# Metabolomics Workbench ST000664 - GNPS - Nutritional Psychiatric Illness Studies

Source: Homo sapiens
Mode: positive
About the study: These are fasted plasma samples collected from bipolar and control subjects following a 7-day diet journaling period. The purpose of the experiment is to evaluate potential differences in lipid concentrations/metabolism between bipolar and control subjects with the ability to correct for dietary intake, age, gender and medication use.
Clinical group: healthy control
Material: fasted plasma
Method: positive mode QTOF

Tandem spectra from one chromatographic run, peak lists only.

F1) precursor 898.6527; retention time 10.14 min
>30%	598.4881 599.4947 600.5034 601.5081 602.5190 603.5225 881.7441
10-30%	597.4840 863.7321
<10%	261.2207 262.2249 263.2367 339.2881 575.4932 576.5041 577.5046 604.5338 605.5368 624.5010 625.5077 627.5224 880.7350 895.8832

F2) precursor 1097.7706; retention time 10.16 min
>30%	195.0362 903.7231 1097.7606
<10%	116.9684 902.6860 902.7211

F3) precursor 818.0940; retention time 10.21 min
>30%	518.5240
10-30%	184.0749 252.2674 547.4656 800.7701 800.8033
<10%	252.2772 759.5741 760.5818

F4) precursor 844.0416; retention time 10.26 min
>30%	184.0731 544.5384 546.5551 826.8012
10-30%	250.2606 252.2670 544.5610 549.4786 572.5732 573.4955
<10%	523.4779 547.4789

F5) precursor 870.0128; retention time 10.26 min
>30%	523.4747 549.4769 570.5724 573.4803 811.5842 853.7187
10-30%	523.4504 597.4741
<10%	575.5048

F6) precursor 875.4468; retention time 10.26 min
>30%	575.4957 576.5026 577.5082 578.5114 600.5028 601.5075 602.5126 858.7475
10-30%	574.4864 579.5225 599.4968 603.5202 857.7429
<10%	573.4858 580.5250 604.5264 840.7423

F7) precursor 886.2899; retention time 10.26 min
>30%	581.8334 886.2822
10-30%	613.8889 867.8302
<10%	562.4984 563.5051 564.5174 575.4976 576.4994 576.5182 577.5059 580.8233 580.8390 582.8378 586.4877 587.5043 587.5955 588.5056 589.5192 590.5289 599.5119 600.4987 601.5046 602.5084 612.8820 614.8934 868.7546 869.7169

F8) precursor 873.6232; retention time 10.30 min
>30%	573.4852 574.4882 575.4994 576.5020 577.5162 578.5192 599.4999 600.5032 602.5188 856.7418
10-30%	601.5170 838.7323
<10%	261.2212 262.2244 263.2372 264.2403 313.2731 337.2733 339.2889 604.5353 855.7380 870.9636

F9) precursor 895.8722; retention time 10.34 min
>30%	523.4699 549.4840 551.5022 577.5157 598.5938
10-30%	550.4922 578.5269 579.5369 580.5298 598.4871 600.6049 606.5397 827.6987 878.7321 878.7814
<10%	211.2037 239.2370 265.2530 576.5031 579.5109 582.0377 608.5643 622.5550 813.6864 827.7368 860.6788 878.8157 892.8929

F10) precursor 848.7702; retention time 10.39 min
>30%	549.4838 551.5000 575.4993 577.5139 603.5300 848.7639
10-30%	831.7401
<10%	237.2216 239.2375 263.2378 265.2530 313.2742 547.4691 573.6577 577.0726 846.0414

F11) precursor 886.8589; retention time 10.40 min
>30%	587.5014 589.5162 599.5006 601.5166 869.7521
10-30%	591.5309
<10%	563.5016 575.5012 603.5307 613.5129 851.7487 868.8432

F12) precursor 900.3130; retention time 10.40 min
>30%	577.5134 578.5188 599.4998 600.5012 601.5139 602.5159 603.5274 626.5190 882.7541
10-30%	579.5245 604.5359 625.5186 883.7640
<10%	203.1795 265.2523 269.2255 287.2359 288.2404 313.2740 314.2755 339.2875 340.2927 575.4906 576.5007 598.4896 605.5416 627.5240 864.7490

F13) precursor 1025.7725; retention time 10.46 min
>30%	195.0361 1025.7662
<10%	116.9675

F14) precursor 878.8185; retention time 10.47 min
>30%	577.5081 578.5117 579.5189 580.5251 581.5280 603.5225 604.5256 605.5291
10-30%	576.5044 602.5212 861.7695
<10%	575.5002 606.5441 607.5450 843.7564

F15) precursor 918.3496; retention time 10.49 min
>30%	613.8892 918.3473
10-30%	612.8846 614.8974
<10%	611.8994

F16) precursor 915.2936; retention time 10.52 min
>30%	610.8710 611.8770 612.8829
10-30%	613.8881
<10%	59.0636 609.8630

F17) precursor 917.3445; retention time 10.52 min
>30%	612.8821 613.8894 917.3381
10-30%	611.8773
<10%	614.8912

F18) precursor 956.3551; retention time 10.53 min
>30%	956.3540
<10%	59.0635 100.1136 576.4990 603.5248 671.5063 673.5077 762.5837 938.8539 939.7733

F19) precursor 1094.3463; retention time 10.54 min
>30%	195.0360 1094.3383
10-30%	237.0844
<10%	116.9711 196.0399

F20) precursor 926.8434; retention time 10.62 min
>30%	605.5469 625.5159 627.5311 909.7858
10-30%	287.2359 603.5302 653.5463
<10%	203.1788 269.2255 339.2885 341.3036 577.5144 629.5475

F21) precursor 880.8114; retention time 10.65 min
>30%	580.5270 880.8098
10-30%	578.5171 579.5231 581.5289 605.5383 606.5409 607.5449
<10%	577.5130 582.5410 604.5356 863.7868

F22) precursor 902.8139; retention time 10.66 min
>30%	601.5153 603.5304 605.5443 885.7858 902.8099
10-30%	575.5021 577.5173 629.5482
<10%	263.2380 265.2537 339.2903 604.5662 604.9345 605.1429 605.3359 867.7766 899.9186

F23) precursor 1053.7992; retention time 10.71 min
>30%	195.0358 1053.7946
<10%	116.9685

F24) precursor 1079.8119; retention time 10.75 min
>30%	195.0352 1079.8129
<10%	116.9680 184.0727

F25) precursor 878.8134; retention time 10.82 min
>30%	577.5144 579.5295 605.5454 878.8081
<10%	265.2528 551.5011 578.5214 861.7841 875.9864

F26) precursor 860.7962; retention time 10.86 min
>30%	563.5362 587.5350 860.7899
10-30%	561.5218 575.4988 843.7695
<10%	537.5215 565.5533 573.4895 589.5557 601.5085 825.7664

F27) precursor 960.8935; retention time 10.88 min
>30%	737.6335 943.8013
10-30%	645.5211 673.5115
<10%	100.1139 415.3544 441.3629 925.7823

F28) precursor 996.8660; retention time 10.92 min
>30%	996.8715
10-30%	911.7846 979.8381
<10%	59.0636 122.0824 184.0758 359.2898 361.3086 369.3403 599.5038 601.5152 603.5276 663.6123 669.5457 677.6378 697.5821 699.5878 699.6206 760.5695 802.6906 910.7756 936.5751 936.8090 951.8054 961.8254

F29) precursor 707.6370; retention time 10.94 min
>30%	384.3770 647.5612 648.5730 707.6295
10-30%	59.0635 383.3665 383.3849
<10%	135.1122 369.3440 625.2727 690.6192

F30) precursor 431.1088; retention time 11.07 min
>30%	195.0358 237.0827
10-30%	116.9681
<10%	134.9789 431.1104

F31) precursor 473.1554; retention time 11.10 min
>30%	195.0360 237.0827
10-30%	116.9686 279.0907 473.1618
<10%	134.9794

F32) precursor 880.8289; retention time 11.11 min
>30%	579.5317 607.5625 880.8259

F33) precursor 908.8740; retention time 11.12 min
>30%	606.5494 607.5557 608.5630 609.5677
10-30%	579.5283 605.5491 634.5817 635.5896
<10%	578.5182

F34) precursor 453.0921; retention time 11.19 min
>30%	217.0177 259.0646
10-30%	453.0887

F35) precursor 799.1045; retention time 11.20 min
>30%	217.0184 411.0449 605.0724
10-30%	799.0974
<10%	393.0362

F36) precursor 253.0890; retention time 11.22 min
>30%	59.0635 116.9688 195.0367
<10%	134.9798 253.0912

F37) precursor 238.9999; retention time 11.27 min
>30%	105.0346 116.9694 163.0759 197.0429 239.0013
10-30%	59.0513 117.9722 134.9787 196.0435
<10%	77.0409 77.0530 80.9496 152.8932 160.9789 177.0641 180.9719 221.1539

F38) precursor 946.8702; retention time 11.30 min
>30%	946.8645
10-30%	647.5882 649.5940 673.6127
<10%	369.3477 549.4735 561.4855 575.5002 577.5163 603.5242 605.5587 629.5474 633.5790 645.5780 648.5980 651.5941 661.6155 675.6177 689.6351 703.6733 913.8157 929.8486

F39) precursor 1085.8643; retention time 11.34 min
>30%	195.0360 1085.8617
10-30%	1069.0222
<10%	116.9673 786.7423 786.7668 1025.5906

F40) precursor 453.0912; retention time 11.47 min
>30%	217.0180 259.0646
10-30%	453.0906

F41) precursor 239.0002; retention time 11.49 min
>30%	239.0013
10-30%	105.0354 116.9679 117.9727 163.0752 196.0408 197.0426
<10%	59.0521 59.0641 77.0410 80.9532 114.9532 115.9544 118.9757 119.0904 123.0808 133.0878 133.0971 134.9835 135.9817 136.9781 149.0886 152.8905 180.9782 195.0376 221.1498

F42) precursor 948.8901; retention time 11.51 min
>30%	948.8880
10-30%	577.5160 649.6058 675.6274
<10%	369.3447 369.3611 411.3954 535.4725 549.4788 551.5172 563.4965 563.5087 603.5101 605.5472 647.5847 647.6101 650.6030 651.6044 663.6241 674.6324 677.6364 689.6528 703.6598 808.5726 931.8501 945.8342

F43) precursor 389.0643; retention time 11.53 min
>30%	195.0361
10-30%	116.9684 371.0534
<10%	134.9787 389.0645

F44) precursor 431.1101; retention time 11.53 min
>30%	195.0358 237.0822
10-30%	116.9681
<10%	431.1108

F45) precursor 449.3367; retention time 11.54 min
>30%	59.0632 449.3355
10-30%	195.0351
<10%	59.0886 116.9681 197.0421 217.0139 238.9952 284.9633 285.0771 318.9793 361.0039 387.0884 388.9307 388.9870 389.0089 404.9759

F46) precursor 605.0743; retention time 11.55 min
>30%	217.0173 411.0452
10-30%	605.0734

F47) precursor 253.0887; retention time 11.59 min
>30%	59.0634 116.9686 195.0363
10-30%	253.0893
<10%	134.9789

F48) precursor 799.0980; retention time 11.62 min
>30%	217.0179 411.0456 605.0738
10-30%	799.1049
<10%	587.0660

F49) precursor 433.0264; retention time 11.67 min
>30%	238.9995 433.0248
10-30%	195.0363 217.0163 239.0909
<10%	186.9950 197.0406 237.0827 238.0883 262.9795 268.9981 314.9818 345.0565 347.9598

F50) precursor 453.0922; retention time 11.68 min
>30%	217.0179 259.0645 453.0931

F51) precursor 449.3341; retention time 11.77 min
>30%	59.0629 449.3358
10-30%	195.0377
<10%	116.9661 196.0335 197.0413 238.9995 254.9768 255.0920 255.1221 255.1521 255.1871 321.0034 345.0086 361.0336 363.9861 391.0617
